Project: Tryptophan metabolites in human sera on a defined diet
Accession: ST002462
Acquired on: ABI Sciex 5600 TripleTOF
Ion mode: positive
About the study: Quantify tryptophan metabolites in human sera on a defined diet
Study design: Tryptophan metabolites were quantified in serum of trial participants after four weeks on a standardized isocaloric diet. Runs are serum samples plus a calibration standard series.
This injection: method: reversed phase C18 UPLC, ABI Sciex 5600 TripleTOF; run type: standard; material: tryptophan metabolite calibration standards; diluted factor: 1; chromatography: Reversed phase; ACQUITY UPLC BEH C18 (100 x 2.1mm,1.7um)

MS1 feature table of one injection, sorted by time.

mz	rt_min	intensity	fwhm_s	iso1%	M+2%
169.141	12.65	6.4e1	18	-	-
121.978	12.65	5.6e1	16	-	-
147.105	12.65	5.5e1	16	-	-
98.992	12.69	2.2e2	9	-	-
175.011	12.69	1.7e2	7	-	-
265.213	12.69	1.2e2	16	-	-
76.045	12.69	2.7e1	18	-	-
197.103	12.73	1.8e2	16	-	-
253.171	12.73	1.0e2	25	-	-
257.104	12.73	7.8e1	23	-	-
293.176	12.73	5.6e1	18	-	-
227.225	12.73	5.1e1	21	-	-
127.976	12.73	4.6e1	16	-	-
159.166	12.77	1.6e2	14	-	-
251.212	12.77	1.1e2	16	-	-
72.086	12.77	3.5e1	25	-	-
313.185	12.80	2.3e2	16	-	-
393.348	12.80	2.2e2	18	-	-
297.171	12.80	1.6e2	21	-	-
187.081	12.80	1.5e2	14	-	-
271.148	12.80	1.4e2	12	-	-
243.151	12.80	1.3e2	18	-	-
249.177	12.80	1.3e2	16	-	-
241.137	12.80	1.1e2	25	-	-
169.104	12.80	1.1e2	14	-	-
281.206	12.80	1.0e2	23	-	-
237.135	12.80	1.0e2	11	-	-
107.095	12.80	9.8e1	28	-	-
179.162	12.80	9.2e1	87	-	-
143.097	12.80	9.0e1	37	-	-
209.176	12.80	8.2e1	16	-	-
137.073	12.80	8.0e1	14	-	-
221.143	12.80	8.0e1	28	-	-
167.126	12.80	7.7e1	25	-	-
156.984	12.80	6.7e1	16	-	-
180.129	12.80	5.8e1	14	-	-
94.974	12.80	4.9e1	11	-	-
86.948	12.80	4.7e1	21	-	-
296.257	12.84	1.6e2	7	-	-
341.137	12.84	1.6e2	41	-	-
313.180	12.84	1.6e2	11	-	-
223.123	12.84	1.2e2	46	-	-
153.107	12.84	8.6e1	21	-	-
189.147	12.84	7.0e1	16	-	-
175.132	12.84	5.3e1	18	-	-
213.135	12.92	1.7e2	32	-	-
235.124	12.92	1.4e2	37	-	-
248.137	12.92	1.3e2	14	-	-
263.192	12.92	1.1e2	51	-	-
257.170	12.92	1.0e2	16	-	-
227.189	12.92	6.4e1	14	-	-
183.158	12.92	4.8e1	16	-	-
291.192	12.96	2.0e2	18	-	-
269.206	12.96	1.5e2	18	-	-
300.179	12.96	9.5e1	18	-	-
138.140	12.96	5.6e1	18	-	-
66.039	12.96	5.4e1	16	-	-
101.068	12.96	4.9e1	25	-	-
167.162	12.96	4.8e1	32	-	-
80.946	12.96	4.8e1	48	-	-
64.009	12.96	3.5e1	32	-	-
209.101	13.00	6.4e1	23	-	-
83.068	13.00	6.0e1	21	-	-
119.098	13.07	2.1e2	9	-	-
183.122	13.07	1.9e2	12	-	-
281.170	13.07	1.7e2	14	-	-
257.100	13.07	5.1e1	11	-	-
337.245	13.11	7.5e1	23	-	-
221.213	13.11	5.8e1	12	-	-
116.154	13.11	4.0e1	16	-	-
95.057	13.15	1.4e2	25	-	-
239.191	13.19	2.2e2	28	-	-
241.134	13.19	1.6e2	37	-	-
178.139	13.19	1.3e2	23	-	-
245.177	13.19	9.3e1	14	-	-
273.199	13.19	8.7e1	21	-	-
111.126	13.23	1.9e2	11	-	-
199.191	13.23	1.8e2	23	-	-
297.279	13.23	1.3e2	14	-	-
307.188	13.23	1.0e2	14	-	-
155.088	13.23	8.1e1	25	-	-
137.125	13.23	7.9e1	7	-	-
191.201	13.23	7.6e1	23	-	-
171.168	13.23	6.3e1	21	-	-
239.187	13.26	2.0e2	23	-	-
277.209	13.26	1.9e2	7	-	-
351.259	13.26	1.8e2	21	-	-
234.119	13.26	1.6e2	21	-	-
365.184	13.26	1.5e2	34	-	-
157.100	13.26	1.4e2	23	-	-
227.227	13.26	1.3e2	44	-	-
383.223	13.26	1.2e2	18	-	-
209.105	13.26	1.1e2	25	-	-
311.160	13.26	1.1e2	9	-	-
309.168	13.26	1.1e2	16	-	-
351.221	13.26	1.1e2	23	-	-
200.097	13.26	1.1e2	7	-	-
139.052	13.26	1.0e2	21	-	-
271.220	13.26	9.5e1	18	-	-
185.112	13.26	9.5e1	37	-	-
